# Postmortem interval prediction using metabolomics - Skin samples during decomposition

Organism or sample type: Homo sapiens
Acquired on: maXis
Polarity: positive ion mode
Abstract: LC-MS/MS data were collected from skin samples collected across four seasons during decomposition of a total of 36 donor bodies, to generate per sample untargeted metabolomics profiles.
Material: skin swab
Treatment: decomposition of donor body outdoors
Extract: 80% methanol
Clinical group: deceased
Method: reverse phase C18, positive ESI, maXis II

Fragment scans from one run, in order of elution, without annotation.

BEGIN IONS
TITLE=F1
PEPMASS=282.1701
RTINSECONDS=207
85.0804 21
95.0530 20
97.1080 45
112.0577 29
112.0788 100
123.0412 22
128.9551 24
133.0498 20
140.1057 25
163.0396 22
163.0766 29
168.1254 25
181.1609 30
195.1780 22
207.0348 26
207.0535 32
211.0805 28
217.1105 25
221.1491 22
223.0950 24
223.1272 36
235.1325 22
247.2424 37
259.1271 27
263.1300 29
265.1242 20
265.2473 45
282.1706 31
END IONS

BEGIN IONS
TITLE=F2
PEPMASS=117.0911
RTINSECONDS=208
89.0580 16
117.0879 100
END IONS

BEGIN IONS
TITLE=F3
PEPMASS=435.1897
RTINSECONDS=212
107.0299 8
107.0527 7
121.0434 10
158.0620 7
171.0485 8
179.1293 7
180.0700 6
181.0504 7
194.1431 6
216.0315 6
217.1022 6
233.0804 13
245.1002 7
250.1595 7
257.1532 7
261.1805 9
275.1115 7
308.2101 9
361.1656 8
411.0834 7
416.2744 6
417.1685 15
417.2113 9
418.1398 8
418.1874 11
420.2418 7
433.2466 9
435.1885 100
END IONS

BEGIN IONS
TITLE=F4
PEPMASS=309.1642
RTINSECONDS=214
123.0770 13
180.1229 10
191.0420 9
197.1318 10
208.1290 9
209.0968 9
218.9965 10
225.1224 9
227.1143 10
237.1671 11
242.0739 13
245.0638 11
254.1569 13
264.1888 20
265.1177 9
266.1861 11
268.0540 9
273.1807 17
275.2021 19
285.0767 10
286.0703 26
291.1935 11
292.1779 9
292.2020 19
292.2262 10
293.1762 20
307.1211 14
309.1662 100
END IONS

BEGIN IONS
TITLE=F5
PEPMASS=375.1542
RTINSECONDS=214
97.0586 24
125.0898 23
132.0661 25
133.0868 23
134.0881 25
149.0553 100
154.0866 21
155.0689 29
175.1285 26
180.1043 26
182.0309 25
195.1195 22
204.0946 29
234.0737 31
237.1259 27
241.0648 22
259.0894 23
268.0952 21
272.0993 32
299.1928 21
302.1457 21
311.1436 25
323.2187 32
329.1283 33
357.1339 26
357.2564 25
358.2828 27
359.2056 39
END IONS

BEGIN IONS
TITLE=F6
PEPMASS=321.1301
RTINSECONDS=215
97.0610 8
112.0484 9
121.0452 12
133.0525 3
139.0292 8
166.1113 5
171.1094 11
184.0690 7
199.0026 4
205.0854 3
245.1635 4
248.0908 10
252.1460 5
265.0786 8
287.1950 4
303.1582 21
304.0491 6
304.1783 7
304.2445 4
305.1445 7
310.1758 5
319.2281 9
321.1283 100
END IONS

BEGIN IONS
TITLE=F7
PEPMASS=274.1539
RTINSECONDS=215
86.0591 75
93.0666 62
160.9717 40
186.0762 74
191.1537 62
202.0466 43
211.0453 71
231.1320 68
233.1556 75
254.1500 97
256.1162 100
256.1601 43
257.1203 38
257.1926 49
272.1531 61
END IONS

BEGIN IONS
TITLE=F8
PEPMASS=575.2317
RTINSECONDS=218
178.9950 6
202.0795 7
210.1124 8
223.1021 6
223.1372 8
233.0557 11
233.0792 9
261.0710 11
261.1011 9
263.1277 9
273.1467 11
274.1277 6
299.1747 6
305.0950 7
314.1043 6
322.1819 7
337.1011 22
338.1157 9
365.0866 20
365.1335 100
366.0881 6
366.1375 17
367.1405 6
428.2298 6
450.2603 7
503.3271 7
537.3003 7
573.2710 6
END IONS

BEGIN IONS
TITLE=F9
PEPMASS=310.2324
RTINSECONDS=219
93.0663 22
121.0375 24
131.0081 32
137.0886 23
139.1126 33
147.0594 53
165.0614 43
165.0915 21
177.1095 22
183.1343 31
191.0478 21
193.1221 27
195.0975 28
211.1525 33
214.1491 23
231.1579 35
233.1282 24
263.0781 44
264.1957 24
264.2236 23
273.1198 28
273.1846 26
279.2178 23
291.1667 36
291.1926 34
292.2233 100
293.1425 22
293.2135 44
END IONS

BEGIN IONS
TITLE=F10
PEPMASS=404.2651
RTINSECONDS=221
118.0527 70
135.1149 21
139.1088 32
163.0757 31
165.1014 27
172.1326 15
181.0557 18
197.1102 24
208.1312 16
209.1228 18
211.1327 23
218.1510 22
229.1045 17
232.0955 22
232.1352 24
260.0898 22
270.1545 25
282.1090 19
285.1037 24
290.1556 23
293.1345 17
311.0544 17
341.2276 18
342.1250 23
361.2307 20
385.1899 16
385.2336 16
404.2627 100
END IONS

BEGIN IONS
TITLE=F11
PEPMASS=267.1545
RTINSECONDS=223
91.0940 12
125.0990 14
141.8505 11
142.0957 11
151.1133 15
162.0784 8
183.1106 14
188.0776 11
192.0590 9
193.1183 10
205.2081 8
209.1227 16
210.1120 6
227.0395 11
227.0610 12
230.1148 7
231.1304 13
249.1474 18
250.0474 10
252.1132 9
265.1370 11
267.1532 100
END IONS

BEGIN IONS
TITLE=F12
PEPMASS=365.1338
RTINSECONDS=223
95.0832 3
132.0821 3
137.0799 3
144.0819 3
183.0969 2
184.0719 2
192.0645 3
193.0863 3
198.1027 3
215.1272 3
220.0886 2
222.1064 2
223.1991 4
233.1202 2
237.1553 2
242.1566 3
243.0972 3
249.1451 3
265.0728 3
327.1999 3
328.2108 3
329.1776 2
335.1645 2
337.2436 3
345.2159 2
363.1320 3
363.1898 4
365.1357 100
END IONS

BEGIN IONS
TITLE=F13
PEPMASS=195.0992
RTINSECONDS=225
145.1104 3
148.1041 8
163.0381 34
164.0464 9
171.9460 8
178.0760 2
195.0972 100
END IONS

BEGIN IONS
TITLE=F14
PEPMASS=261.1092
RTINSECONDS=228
95.0859 100
129.0504 46
133.1145 73
144.1256 70
145.0952 57
165.0776 30
211.0502 22
225.1555 39
227.1727 37
233.0663 50
237.1099 41
241.1875 59
242.1702 55
256.0030 62
END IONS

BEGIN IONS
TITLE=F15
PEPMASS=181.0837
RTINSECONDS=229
91.0531 71
105.0365 84
121.0964 61
135.0776 72
139.0131 67
141.9417 64
153.0756 55
163.0515 100
163.0739 33
165.0736 97
END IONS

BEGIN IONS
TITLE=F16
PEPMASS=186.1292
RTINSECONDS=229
105.0330 25
123.0816 16
139.0773 9
141.0883 20
163.1175 100
164.1105 30
165.0815 33
166.1124 41
167.1119 9
168.1157 13
181.1314 35
182.1185 21
END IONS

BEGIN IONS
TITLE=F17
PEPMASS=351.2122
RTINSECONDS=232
95.0491 5
107.0899 6
133.0933 5
137.0615 4
177.1320 5
197.1240 4
201.1217 5
221.1366 4
239.1559 5
240.1742 5
247.1541 4
252.1674 4
253.1460 3
260.1888 4
264.2337 3
275.1585 4
277.1779 4
287.1805 4
296.1117 6
300.0920 6
307.1896 6
313.1579 4
316.1832 4
334.1960 11
335.2180 5
349.1758 11
349.2498 4
351.2077 100
END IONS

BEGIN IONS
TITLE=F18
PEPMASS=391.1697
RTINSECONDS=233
97.1022 18
125.1023 9
143.1076 9
149.0215 13
175.0699 12
180.0746 10
193.1159 10
196.0862 8
201.1082 8
204.0521 11
220.1373 9
231.1227 30
233.1246 9
245.1099 9
245.1488 11
246.1375 16
252.1300 8
273.1885 8
326.2382 11
339.1631 10
355.2190 8
357.1465 13
373.1726 14
373.2180 34
375.2301 13
375.2588 12
389.1852 14
391.1710 100
END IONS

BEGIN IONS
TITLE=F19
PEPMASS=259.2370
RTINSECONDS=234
109.0514 14
111.1181 24
119.0876 22
135.1221 19
161.1038 18
179.0941 17
187.1471 21
198.1839 72
213.1466 19
226.1461 12
242.1858 14
242.2238 25
259.2347 100
END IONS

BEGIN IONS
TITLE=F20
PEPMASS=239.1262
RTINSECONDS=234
105.0405 26
105.0731 27
106.0384 28
117.0562 14
117.0909 23
163.0779 100
164.0339 19
164.0761 16
169.0685 13
181.1293 16
183.0851 23
210.1387 21
END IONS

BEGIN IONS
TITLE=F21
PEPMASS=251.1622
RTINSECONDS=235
110.1004 7
115.0781 5
173.0530 5
180.1334 4
189.1754 5
233.1096 5
251.1592 100
END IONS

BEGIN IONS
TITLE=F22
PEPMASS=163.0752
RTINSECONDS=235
104.9987 15
105.0344 61
163.0729 100
END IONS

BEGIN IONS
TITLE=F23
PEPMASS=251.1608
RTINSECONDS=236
100.0328 8
109.1048 10
155.1075 11
158.9629 9
160.9716 10
161.1373 10
165.1121 7
170.0517 10
190.0620 10
217.1263 14
232.1239 8
233.1519 10
234.1837 10
235.0489 10
244.1585 12
251.1630 100
END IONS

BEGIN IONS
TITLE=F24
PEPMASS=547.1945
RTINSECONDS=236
114.0876 8
163.0766 6
175.1012 6
177.0839 7
179.0726 6
209.0686 10
218.0847 8
220.1813 10
233.0739 17
239.1336 8
261.1145 12
274.1346 7
286.1095 8
295.1769 7
303.0138 7
309.1222 7
309.1844 8
309.2107 7
337.1064 100
338.1136 25
339.0913 7
347.0939 10
371.2297 7
379.2646 8
493.2246 8
528.2310 7
529.2021 7
545.3407 8
END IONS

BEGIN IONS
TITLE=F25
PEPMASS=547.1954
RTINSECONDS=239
127.1136 4
191.0935 4
233.0791 12
235.0838 5
336.9819 6
337.1046 100
338.0734 8
338.1087 26
339.1129 5
END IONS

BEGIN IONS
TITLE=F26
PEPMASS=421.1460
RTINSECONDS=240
105.0321 4
124.0590 3
160.1117 4
163.1151 3
211.0776 3
218.0822 3
223.1004 4
229.1203 5
231.1430 3
233.0837 3
234.1725 4
235.1307 3
247.1483 5
257.1415 4
282.1393 3
284.9037 3
339.1349 4
351.2600 4
367.1898 3
382.1769 3
384.1204 3
401.2360 4
403.1927 3
405.2382 4
411.7072 4
419.1916 5
419.2511 16
421.1487 100
END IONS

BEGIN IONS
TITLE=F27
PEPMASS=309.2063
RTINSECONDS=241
97.0668 100
105.0742 54
120.8765 64
121.1019 55
138.0804 42
169.0813 44
171.1097 76
177.0887 85
181.0872 44
197.2001 63
199.1501 58
209.1155 57
211.1634 73
212.0338 58
215.0301 65
237.1585 42
239.1859 63
254.0927 44
254.9886 44
263.1628 55
263.1872 45
275.1672 55
275.2031 97
291.1670 56
292.1786 84
293.1735 54
293.2170 89
307.1875 87
END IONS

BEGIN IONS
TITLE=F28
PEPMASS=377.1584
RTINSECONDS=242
105.0351 16
106.0382 4
149.0581 5
160.9892 19
163.0803 8
179.0041 4
191.0604 8
197.0077 4
209.0693 7
215.0183 10
249.1004 9
258.0994 100
259.0964 8
295.0827 20
313.0973 17
END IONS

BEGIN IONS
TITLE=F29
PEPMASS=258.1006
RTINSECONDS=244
97.1090 20
105.0292 71
106.0364 24
114.0688 16
116.9977 16
160.9960 23
163.0379 14
163.0581 39
163.0743 66
163.1418 15
164.0814 97
167.1571 20
177.1150 18
179.0032 19
181.0845 15
185.0665 17
191.0554 32
197.0188 48
211.0379 17
214.9948 21
215.0202 46
220.0173 22
223.1323 22
229.0470 15
231.0663 17
239.1225 15
240.1249 100
258.1044 45
END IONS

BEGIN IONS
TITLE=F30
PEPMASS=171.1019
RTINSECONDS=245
95.0878 21
99.0466 45
107.0884 52
110.0314 17
111.0327 28
111.0827 17
112.0536 30
125.0968 25
130.0169 12
153.0988 35
171.1040 100
END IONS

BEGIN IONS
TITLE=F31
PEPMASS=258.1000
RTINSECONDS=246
83.0430 15
105.0107 14
105.0291 28
106.0376 26
117.0907 19
118.0942 23
160.0595 15
160.9901 40
161.0566 12
163.0757 75
164.0818 86
165.0822 22
178.9967 15
179.0056 17
191.0586 19
197.0151 51
211.0264 14
215.0168 100
216.0111 13
219.0123 14
224.0338 15
232.9695 14
239.1295 33
240.1185 18
240.1355 25
241.1402 13
255.0489 15
258.1018 70
END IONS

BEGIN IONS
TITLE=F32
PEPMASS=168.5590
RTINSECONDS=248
105.0261 100
105.4234 13
157.0511 33
END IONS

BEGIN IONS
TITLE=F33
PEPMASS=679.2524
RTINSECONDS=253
141.0807 4
157.0970 4
183.1171 5
281.1682 5
337.1038 52
338.1079 15
355.0918 4
365.1349 100
366.0724 5
366.1293 15
367.1358 7
367.2138 7
END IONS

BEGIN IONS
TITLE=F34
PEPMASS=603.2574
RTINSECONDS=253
98.0336 6
99.0463 7
144.0844 5
174.9905 6
188.0733 5
243.0940 7
261.0529 7
261.1107 37
262.1082 14
275.0914 8
291.1928 5
293.1090 6
313.0940 6
324.0863 5
337.1008 8
338.1103 7
351.1395 6
352.2103 8
365.1342 100
366.1372 40
366.2316 5
367.1468 6
436.1338 9
463.2005 5
489.1931 7
533.2986 6
559.3171 5
601.3469 6
END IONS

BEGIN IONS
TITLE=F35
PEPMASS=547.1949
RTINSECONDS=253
89.0411 6
97.0674 6
104.1061 5
183.1378 5
186.0664 6
197.1338 6
200.1505 5
201.1643 6
207.1219 7
233.0758 16
234.0888 8
261.1096 8
274.1364 7
286.1321 8
302.0532 6
310.1600 8
311.0607 6
328.1281 5
336.9938 5
337.1056 100
338.1022 30
339.1127 13
341.1651 7
398.1700 6
403.1251 5
502.2689 6
502.3501 6
545.3435 11
END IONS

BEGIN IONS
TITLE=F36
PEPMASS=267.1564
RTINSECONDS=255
91.0541 5
108.0392 9
135.1159 8
137.0931 6
162.0669 9
181.0741 6
189.1446 3
191.1065 6
191.1757 6
207.1600 6
208.1302 6
223.1558 7
224.1777 6
233.1946 7
248.1145 4
249.1205 4
249.1613 6
249.2055 6
251.1913 10
253.0060 5
265.1412 7
267.1554 100
END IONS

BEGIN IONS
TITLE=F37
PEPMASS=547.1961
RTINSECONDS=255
149.0628 8
158.1050 8
167.0608 8
184.0787 5
233.0804 9
242.1315 5
247.1723 5
261.0793 5
261.1037 11
270.1526 7
283.1543 5
287.1838 8
299.1089 6
313.2377 5
325.0215 4
327.1137 4
337.1021 100
338.1082 21
347.1808 5
381.1151 5
415.2304 5
429.2045 4
492.3504 4
515.1708 5
544.2932 8
END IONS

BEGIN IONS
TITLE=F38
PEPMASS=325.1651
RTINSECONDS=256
85.0566 27
99.0440 24
106.0748 27
112.0873 24
115.0846 27
133.0572 22
136.0090 22
138.0631 22
143.0702 61
149.0603 100
150.0637 24
162.0962 23
163.0676 23
173.0857 24
189.1171 43
191.0939 21
217.1630 27
232.0196 32
249.1679 24
291.1469 23
307.1610 25
308.1867 33
309.1196 22
309.1509 24
309.1978 22
310.1478 25
323.2036 24
325.1639 41
END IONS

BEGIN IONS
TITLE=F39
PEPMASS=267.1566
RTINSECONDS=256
98.0973 14
99.0821 10
135.0833 17
153.0826 11
153.1156 15
161.1375 12
162.1047 8
167.1358 9
171.0050 12
176.1120 6
179.0769 16
183.1006 13
203.1482 11
233.0870 10
235.2129 10
238.9944 9
248.1385 10
248.1584 10
248.2124 23
249.1437 21
249.1797 11
250.1548 13
251.1480 9
251.2028 9
263.0778 10
267.1555 100
END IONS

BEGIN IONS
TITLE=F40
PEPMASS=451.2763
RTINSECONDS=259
81.0526 17
107.0505 17
109.1061 14
125.0022 15
127.0447 17
149.0529 25
179.1129 17
181.0506 15
193.0981 16
197.0172 14
225.1564 14
227.1361 22
243.1539 14
245.1207 15
249.1468 13
251.1432 15
259.0607 15
275.1611 13
285.0901 19
381.1977 17
399.0803 13
415.2417 20
433.2812 28
449.1281 14
449.1572 27
449.2570 35
449.3081 16
451.2760 100
END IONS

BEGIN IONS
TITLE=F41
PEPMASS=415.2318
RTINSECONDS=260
97.1053 27
106.0451 22
107.0812 42
109.0600 24
119.0880 31
122.0457 28
125.0798 27
125.0993 27
126.0952 37
166.0529 29
187.1274 24
189.1059 100
217.1300 23
227.1125 71
227.1336 71
228.1312 35
233.2045 22
245.1366 30
261.1107 92
281.0669 28
295.1149 27
343.1581 26
354.2538 25
372.2895 23
387.0685 26
397.2127 42
397.2396 66
413.2738 52
END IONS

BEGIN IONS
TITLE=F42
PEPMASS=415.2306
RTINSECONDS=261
121.1029 15
125.1011 11
130.1207 16
133.1077 15
150.0962 13
162.1300 12
171.1034 17
173.1190 12
175.0828 11
183.1117 12
198.0095 17
198.1162 12
219.1091 13
227.1208 23
235.0899 17
259.0858 13
261.1160 22
262.1114 16
303.1624 13
330.9465 11
373.1145 11
379.2487 22
398.2307 29
399.2434 30
413.1944 19
413.2215 13
413.2752 16
415.2341 100
END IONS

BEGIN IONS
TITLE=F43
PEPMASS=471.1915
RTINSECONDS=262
93.0357 7
97.0323 9
97.0999 11
125.0999 6
147.1056 6
157.1243 6
171.0911 8
175.0881 8
189.1676 5
225.1113 6
227.1302 9
229.0920 6
233.0743 25
234.0792 8
254.1766 6
256.1663 7
259.0861 7
261.0613 8
261.1099 100
263.1294 8
313.1391 7
331.2295 7
411.1161 7
417.1806 6
454.1968 7
455.1562 6
469.2885 7
469.3683 6
END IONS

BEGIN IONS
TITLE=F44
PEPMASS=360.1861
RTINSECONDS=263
95.0872 7
105.0353 21
106.0346 10
123.0863 7
146.1049 9
161.0968 8
163.0077 6
163.0764 100
164.0798 11
165.0865 8
183.1024 9
184.0923 6
184.1210 6
201.1517 7
213.1068 6
227.1098 11
262.0810 9
291.1855 7
297.0895 9
311.2204 7
319.0963 8
323.2276 6
333.1933 8
340.2522 6
342.2347 8
358.1543 7
358.2304 10
358.3035 6
END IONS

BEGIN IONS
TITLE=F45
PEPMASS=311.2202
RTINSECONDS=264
91.0388 23
93.0759 26
95.0714 21
99.0838 45
105.0351 23
123.1167 32
127.0786 28
155.1066 38
161.0750 21
167.1108 21
170.0860 20
171.1003 21
173.0692 27
173.1192 39
183.0854 22
185.1189 21
189.1097 33
196.0109 23
210.1219 25
215.1200 21
241.7845 31
257.1719 34
275.2048 41
276.1982 24
277.2144 27
293.2140 100
295.1599 32
295.2076 32
END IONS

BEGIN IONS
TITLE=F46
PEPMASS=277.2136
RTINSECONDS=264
91.0384 38
91.0548 35
93.0681 49
109.1084 100
115.0757 64
137.1303 46
149.0586 54
149.1327 32
171.1127 64
173.1334 65
176.0798 64
177.0934 78
193.1324 58
204.0304 68
206.1224 42
215.1130 31
219.1489 60
221.1040 62
229.9481 39
242.2106 68
251.0302 42
259.2050 80
260.2073 92
END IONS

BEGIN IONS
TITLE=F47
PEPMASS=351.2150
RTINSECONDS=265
99.0604 39
113.0604 53
125.1008 40
129.0554 36
151.0846 25
165.1271 43
169.1312 41
173.1170 33
179.1546 39
183.1351 32
186.1038 30
193.1047 51
215.1594 30
227.1293 31
233.0893 27
237.0266 25
242.1898 47
250.1505 34
259.1609 30
276.0943 36
278.2122 31
293.1681 25
303.1728 27
315.1749 26
333.2998 28
334.1809 34
349.1730 48
349.2046 100
END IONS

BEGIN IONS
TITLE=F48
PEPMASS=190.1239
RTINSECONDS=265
105.0292 43
106.0377 75
132.0860 79
143.0975 100
148.0938 59
167.9659 73
172.1065 29
172.8024 28
173.9426 48
END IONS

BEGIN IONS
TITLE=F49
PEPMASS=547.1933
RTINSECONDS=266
229.1741 4
233.0812 8
337.1040 100
338.1076 28
339.1242 5
345.2316 6
376.1733 5
544.3558 7
END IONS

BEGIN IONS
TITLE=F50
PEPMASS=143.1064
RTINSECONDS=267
101.0809 6
125.0963 17
143.1048 100
END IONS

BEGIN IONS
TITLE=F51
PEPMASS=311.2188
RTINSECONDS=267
137.0853 29
149.0664 28
163.1141 24
165.0700 26
177.1189 24
179.1333 24
183.0588 28
187.1064 28
189.0932 25
189.1339 24
192.1337 23
194.0682 24
210.1497 23
212.9815 23
233.1753 22
249.1445 22
253.2347 25
260.0759 22
264.0917 24
273.1927 27
275.2177 25
291.1346 27
291.1877 29
293.2126 100
294.2149 40
295.1901 33
295.2257 42
309.1980 22
END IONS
